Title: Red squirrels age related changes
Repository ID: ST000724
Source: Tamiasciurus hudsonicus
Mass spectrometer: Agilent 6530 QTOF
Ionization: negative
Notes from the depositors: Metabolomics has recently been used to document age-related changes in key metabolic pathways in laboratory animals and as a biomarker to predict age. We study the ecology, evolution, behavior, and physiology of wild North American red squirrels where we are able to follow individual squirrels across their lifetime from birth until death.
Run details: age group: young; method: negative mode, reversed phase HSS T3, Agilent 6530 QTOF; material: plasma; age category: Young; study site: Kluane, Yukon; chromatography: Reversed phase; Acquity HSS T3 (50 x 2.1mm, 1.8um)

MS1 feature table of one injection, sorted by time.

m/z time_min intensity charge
725.493 23.24 4.6e3 1
895.772 23.24 4.6e3 1
428.190 23.24 4.2e3 1
666.455 23.24 4.0e3 1
440.158 23.24 3.7e3 1
963.757 23.24 3.2e3 1
647.477 23.24 2.8e3 -
719.474 23.24 2.7e3 1
957.740 23.24 2.7e3 1
648.470 23.24 2.6e3 -
889.754 23.24 2.4e3 1
715.469 23.24 2.2e3 -
597.361 23.24 2.1e3 1
437.198 23.24 2.0e3 -
653.464 23.24 1.9e3 -
649.472 23.24 1.9e3 -
418.163 23.24 1.7e3 -
487.306 23.24 1.7e3 -
446.104 23.24 1.5e3 -
975.714 23.24 1.5e3 1
381.195 23.24 2.1e3 -
481.212 23.26 2.3e3 -
423.168 23.27 4.1e3 -
431.196 23.28 8.6e3 1
593.363 23.28 5.7e3 1
603.391 23.28 4.7e3 -
818.555 23.28 3.6e3 1
102.948 23.29 1.7e3 -
635.412 23.29 3.7e3 1
720.500 23.29 3.3e3 -
637.399 23.29 1.6e3 1
536.372 23.30 5.2e3 1
613.214 23.30 1.6e3 -
377.268 23.31 9.8e3 1
746.517 23.31 5.8e3 1
409.206 23.31 5.4e3 1
447.183 23.31 5.3e3 -
438.208 23.31 5.2e3 -
345.256 23.31 4.6e3 -
428.181 23.31 4.6e3 1
